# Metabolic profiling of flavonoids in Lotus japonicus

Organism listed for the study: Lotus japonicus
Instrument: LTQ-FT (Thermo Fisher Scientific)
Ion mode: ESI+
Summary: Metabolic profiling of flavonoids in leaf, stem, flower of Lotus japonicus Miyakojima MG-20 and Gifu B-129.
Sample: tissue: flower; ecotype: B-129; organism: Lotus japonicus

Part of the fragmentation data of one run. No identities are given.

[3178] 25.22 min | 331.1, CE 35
(169.0, 2)
(193.1, 4)
(211.1, 31)
(212.3, 2)
(235.1, 32)
(236.2, 4)
(247.1, 2)
(265.0, 9)
(277.1, 30)
(278.2, 3)
(284.1, 6)
(285.1, 3)
(295.0, 19)
(296.1, 3)
(313.1, 100)
(314.0, 14)

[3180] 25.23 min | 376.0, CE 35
(308.0, 100)
(309.0, 12)

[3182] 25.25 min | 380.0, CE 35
(310.0, 17)
(311.0, 42)
(311.9, 100)
(312.9, 13)

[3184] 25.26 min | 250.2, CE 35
(101.1, 5)
(114.9, 31)
(115.9, 2)
(117.0, 12)
(173.0, 100)
(174.0, 11)
(175.0, 7)
(231.1, 5)

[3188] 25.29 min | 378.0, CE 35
(308.0, 4)
(309.2, 26)
(310.0, 100)
(311.0, 13)

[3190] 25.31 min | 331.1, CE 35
(169.2, 2)
(193.1, 2)
(211.1, 30)
(212.1, 2)
(235.1, 26)
(236.1, 4)
(247.1, 3)
(265.0, 10)
(277.1, 30)
(278.0, 4)
(295.0, 19)
(296.1, 3)
(313.0, 100)
(314.1, 13)

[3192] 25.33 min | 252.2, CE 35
(163.2, 3)
(173.0, 3)
(174.2, 3)
(175.2, 8)
(197.1, 3)
(207.1, 100)
(208.1, 10)
(234.2, 2)
(235.2, 4)

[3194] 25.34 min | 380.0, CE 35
(310.0, 18)
(310.9, 44)
(311.9, 100)
(313.0, 13)

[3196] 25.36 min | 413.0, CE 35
(195.0, 2)
(212.9, 4)
(225.1, 5)
(237.1, 6)
(238.0, 100)
(239.0, 7)
(243.0, 3)
(255.9, 18)
(269.0, 18)
(278.9, 17)
(301.2, 3)
(309.9, 26)
(327.4, 3)
(328.0, 21)
(329.0, 3)
(340.9, 92)
(341.9, 7)
(343.8, 6)
(346.0, 3)
(394.8, 8)

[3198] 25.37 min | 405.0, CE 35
(205.1, 2)
(217.0, 3)
(229.0, 3)
(230.0, 34)
(231.1, 2)
(235.1, 3)
(247.0, 18)
(248.0, 14)
(261.0, 19)
(270.8, 6)
(300.9, 10)
(301.9, 13)
(319.1, 11)
(320.0, 21)
(321.0, 3)
(331.9, 29)
(332.9, 100)
(334.0, 11)
(387.0, 6)

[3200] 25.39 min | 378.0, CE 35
(308.1, 5)
(309.1, 20)
(309.9, 100)
(311.0, 13)

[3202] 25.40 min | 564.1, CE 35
(272.0, 3)
(274.2, 5)
(303.9, 2)
(389.0, 100)
(533.5, 2)
(544.4, 2)
(545.1, 8)
(546.1, 4)

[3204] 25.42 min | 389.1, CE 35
(129.1, 6)
(189.0, 21)
(201.0, 20)
(201.7, 2)
(214.0, 60)
(215.0, 7)
(219.0, 45)
(220.2, 3)
(231.8, 6)
(285.9, 3)
(304.0, 100)
(304.9, 8)
(316.9, 47)
(318.0, 5)
(371.1, 4)

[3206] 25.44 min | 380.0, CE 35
(310.0, 16)
(311.0, 43)
(311.9, 100)
(313.0, 13)

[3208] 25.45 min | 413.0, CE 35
(213.0, 4)
(225.0, 5)
(237.1, 5)
(238.0, 100)
(239.0, 7)
(243.1, 3)
(255.9, 17)
(269.0, 15)
(278.9, 11)
(301.2, 2)
(309.9, 28)
(328.0, 24)
(328.9, 2)
(341.0, 92)
(342.0, 10)
(343.9, 6)
(345.8, 3)
(394.9, 5)

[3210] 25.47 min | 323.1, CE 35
(161.0, 11)
(185.1, 100)
(186.1, 7)
(203.1, 73)
(204.2, 3)
(212.0, 4)
(249.1, 2)
(268.2, 58)
(279.1, 3)
(281.3, 2)
(299.8, 2)
(305.3, 5)

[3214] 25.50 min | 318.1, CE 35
(139.0, 100)
(180.1, 6)
(273.3, 2)
(289.1, 3)
(300.0, 15)
(300.7, 77)

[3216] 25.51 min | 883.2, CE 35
(275.1, 7)
(287.2, 15)
(407.1, 28)
(409.2, 11)
(413.1, 10)
(419.2, 6)
(425.0, 36)
(427.1, 12)
(436.9, 12)
(449.3, 8)
(467.0, 9)
(551.0, 10)
(557.0, 6)
(575.0, 14)
(579.0, 100)
(580.0, 7)
(592.9, 89)
(593.9, 15)
(594.9, 12)
(713.1, 10)
(715.1, 9)
(730.9, 9)

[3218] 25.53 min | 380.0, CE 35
(310.0, 23)
(311.0, 37)
(312.0, 100)
(313.0, 11)

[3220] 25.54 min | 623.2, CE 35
(323.1, 100)

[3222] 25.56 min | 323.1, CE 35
(161.0, 11)
(185.0, 100)
(186.1, 5)
(203.1, 63)
(204.1, 4)
(268.2, 26)
(305.0, 5)

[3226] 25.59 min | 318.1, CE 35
(139.1, 100)
(180.1, 6)
(289.1, 3)
(299.2, 3)
(300.6, 88)

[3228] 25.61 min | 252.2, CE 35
(115.1, 2)
(173.1, 5)
(174.0, 4)
(175.1, 8)
(195.2, 2)
(207.0, 100)
(208.0, 7)

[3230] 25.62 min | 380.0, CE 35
(309.9, 16)
(311.0, 43)
(311.9, 100)
(313.0, 13)

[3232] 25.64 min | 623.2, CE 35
(323.1, 100)
(460.9, 2)
(563.4, 2)

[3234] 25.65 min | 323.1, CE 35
(161.1, 10)
(185.2, 100)
(186.1, 5)
(203.0, 73)
(204.1, 3)
(212.1, 2)
(249.1, 3)
(268.2, 50)
(273.7, 3)
(304.1, 2)
(305.2, 4)

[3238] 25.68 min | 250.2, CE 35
(101.0, 5)
(115.0, 30)
(117.1, 10)
(173.0, 100)
(174.0, 11)
(175.0, 7)
(230.9, 6)

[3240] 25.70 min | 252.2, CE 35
(115.0, 2)
(173.0, 4)
(174.1, 2)
(175.0, 9)
(195.1, 3)
(207.1, 100)
(208.2, 9)
(210.9, 5)
(235.2, 5)

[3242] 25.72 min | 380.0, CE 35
(309.9, 19)
(311.0, 43)
(312.0, 100)
(313.1, 11)

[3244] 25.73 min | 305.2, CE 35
(137.1, 34)
(139.3, 8)
(145.1, 5)
(179.1, 3)
(201.1, 3)
(216.0, 4)
(217.1, 14)
(244.2, 13)
(259.1, 8)
(261.1, 4)
(263.0, 7)
(264.0, 4)
(268.1, 6)
(269.1, 5)
(275.7, 4)
(279.1, 3)
(284.4, 5)
(286.0, 100)
(287.0, 19)
(288.1, 11)
(289.1, 34)
(305.3, 8)

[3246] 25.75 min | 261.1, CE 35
(98.0, 100)
(99.1, 10)
(100.1, 3)
(118.2, 3)
(122.0, 7)
(124.1, 4)
(126.1, 5)
(127.1, 3)
(128.2, 5)
(140.2, 16)
(144.0, 8)
(145.0, 3)
(162.1, 9)
(204.2, 4)
(214.2, 8)
(218.6, 3)
(220.2, 11)
(226.1, 4)
(242.1, 31)
(243.0, 6)
(244.1, 18)
(261.1, 18)

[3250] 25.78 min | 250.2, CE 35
(101.0, 6)
(115.0, 33)
(116.2, 3)
(117.0, 12)
(133.0, 2)
(173.0, 100)
(174.0, 10)
(174.9, 7)
(231.0, 4)

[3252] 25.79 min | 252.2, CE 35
(115.0, 2)
(173.1, 5)
(174.1, 3)
(175.1, 7)
(195.2, 4)
(207.1, 100)
(208.1, 11)
(211.0, 4)
(212.0, 2)
(233.1, 3)
(235.1, 2)

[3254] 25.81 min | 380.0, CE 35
(310.0, 17)
(311.0, 42)
(312.0, 100)
(313.0, 11)

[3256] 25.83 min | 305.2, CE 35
(137.2, 6)
(142.2, 8)
(145.1, 9)
(201.3, 7)
(202.1, 4)
(216.6, 4)
(217.3, 3)
(244.1, 5)
(245.2, 4)
(246.9, 5)
(258.7, 4)
(262.8, 22)
(265.0, 21)
(268.2, 6)
(284.9, 5)
(286.1, 100)
(287.1, 24)
(288.2, 28)
(289.1, 42)
(294.2, 4)
(295.5, 8)
(305.3, 5)

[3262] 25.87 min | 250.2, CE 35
(101.1, 6)
(115.0, 34)
(116.1, 4)
(117.2, 12)
(173.0, 100)
(174.0, 10)
(175.0, 8)
(231.1, 5)

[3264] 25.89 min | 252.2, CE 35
(173.0, 2)
(174.0, 2)
(175.0, 8)
(195.0, 4)
(207.0, 100)
(208.1, 9)
(210.0, 2)
(211.1, 8)
(228.8, 2)
(233.2, 2)
(234.1, 2)
(235.2, 3)

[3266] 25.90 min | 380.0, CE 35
(309.9, 14)
(311.0, 38)
(311.9, 100)
(313.0, 12)

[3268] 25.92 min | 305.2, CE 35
(144.3, 9)
(145.2, 19)
(244.1, 13)
(245.2, 11)
(247.0, 13)
(257.9, 11)
(259.1, 13)
(260.1, 11)
(261.1, 17)
(262.4, 21)
(263.0, 75)
(264.0, 9)
(265.0, 22)
(269.3, 18)
(276.2, 11)
(284.9, 10)
(286.1, 100)
(287.0, 35)
(288.3, 70)
(289.1, 62)
(294.8, 14)
(305.2, 27)

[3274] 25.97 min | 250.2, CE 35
(101.1, 5)
(115.0, 27)
(116.0, 3)
(117.1, 11)
(173.0, 100)
(174.0, 11)
(175.0, 8)
(231.0, 5)

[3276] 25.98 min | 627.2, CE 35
(303.1, 26)
(304.2, 2)
(465.0, 100)
(466.1, 11)

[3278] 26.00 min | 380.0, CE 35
(309.9, 20)
(311.0, 42)
(311.9, 100)
(313.1, 12)

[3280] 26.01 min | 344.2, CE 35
(327.2, 100)
(328.2, 10)

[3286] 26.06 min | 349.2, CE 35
(105.3, 11)
(124.1, 50)
(140.3, 25)
(142.1, 100)
(143.2, 14)
(184.2, 44)
(186.2, 14)
(229.0, 10)
(261.5, 15)
(262.3, 10)
(274.2, 26)
(286.2, 44)
(287.3, 18)
(302.4, 16)
(303.2, 65)
(304.2, 61)
(305.3, 95)
(306.2, 28)
(312.8, 13)
(330.1, 44)
(331.4, 40)
(349.3, 78)

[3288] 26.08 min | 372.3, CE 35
(327.2, 100)
(328.2, 13)

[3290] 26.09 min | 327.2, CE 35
(131.1, 2)
(133.1, 100)
(134.1, 6)
(177.0, 43)
(178.0, 4)
(195.3, 4)
(221.1, 28)
(239.1, 16)
(240.2, 3)
(251.0, 3)
(265.2, 5)
(283.2, 81)
(283.9, 4)
(309.0, 12)

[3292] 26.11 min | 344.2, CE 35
(327.2, 100)
(328.2, 10)

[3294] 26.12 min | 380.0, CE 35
(309.9, 16)
(310.9, 42)
(311.9, 100)
(312.9, 13)

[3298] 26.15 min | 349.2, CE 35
(124.0, 11)
(142.0, 21)
(184.8, 8)
(224.1, 10)
(231.9, 26)
(261.1, 25)
(262.2, 9)
(272.3, 10)
(273.6, 49)
(281.2, 13)
(282.2, 9)
(289.4, 12)
(302.4, 18)
(303.2, 71)
(304.1, 64)
(305.2, 91)
(308.1, 10)
(313.1, 10)
(330.2, 8)
(331.3, 47)
(332.2, 24)
(349.3, 100)

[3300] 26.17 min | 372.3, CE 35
(327.2, 100)
(328.2, 15)

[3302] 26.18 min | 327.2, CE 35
(133.1, 100)
(134.2, 4)
(177.1, 39)
(178.1, 5)
(221.0, 24)
(222.1, 3)
(239.2, 17)
(240.2, 3)
(251.0, 5)
(265.2, 6)
(283.2, 91)
(284.1, 4)
(309.1, 6)
(309.9, 3)

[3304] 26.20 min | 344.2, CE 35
(327.2, 100)
(328.2, 9)

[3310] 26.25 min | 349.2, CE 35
(142.2, 10)
(168.8, 10)
(211.0, 13)
(232.1, 4)
(240.7, 5)
(261.3, 12)
(262.3, 7)
(302.2, 7)
(303.1, 59)
(304.0, 5)
(305.2, 47)
(306.2, 7)
(312.4, 9)
(313.3, 7)
(314.3, 5)
(320.6, 5)
(330.2, 17)
(331.3, 27)
(331.9, 100)
(338.4, 5)
(339.1, 14)
(349.4, 52)

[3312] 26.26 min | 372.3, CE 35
(327.2, 100)
(328.2, 13)

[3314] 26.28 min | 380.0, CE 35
(310.0, 22)
(310.9, 45)
(311.9, 100)
(313.0, 12)

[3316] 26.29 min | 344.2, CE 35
(327.1, 100)
(328.2, 9)

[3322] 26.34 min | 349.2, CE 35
(109.1, 3)
(141.9, 6)
(170.2, 3)
(184.0, 3)
(185.3, 4)
(216.3, 5)
(232.1, 8)
(235.1, 3)
(243.2, 2)
(262.1, 4)
(275.6, 3)
(303.1, 32)
(304.2, 7)
(305.2, 9)
(306.5, 4)
(312.1, 4)
(328.0, 2)
(330.2, 6)
(332.1, 100)
(338.7, 6)
(340.1, 3)
(349.3, 20)

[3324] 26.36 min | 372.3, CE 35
(327.2, 100)
(328.1, 15)

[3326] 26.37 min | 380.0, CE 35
(310.0, 17)
(311.0, 42)
(311.9, 100)
(312.9, 12)
(364.1, 4)

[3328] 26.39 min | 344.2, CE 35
(327.2, 100)
(328.2, 10)

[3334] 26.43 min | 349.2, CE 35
(124.1, 14)
(140.0, 12)
(142.0, 54)
(184.0, 13)
(232.0, 10)
(249.2, 12)
(262.3, 12)
(268.3, 12)
(272.3, 9)
(287.2, 8)
(303.1, 100)
(304.1, 35)
(305.3, 12)
(306.9, 12)
(308.0, 10)
(311.2, 9)
(313.2, 12)
(327.3, 13)
(330.2, 12)
(331.3, 29)
(332.2, 67)
(349.3, 32)

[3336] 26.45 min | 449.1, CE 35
(287.1, 100)
(288.1, 18)
(407.9, 3)

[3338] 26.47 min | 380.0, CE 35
(310.0, 23)
(311.1, 55)
(312.0, 100)
(313.0, 15)
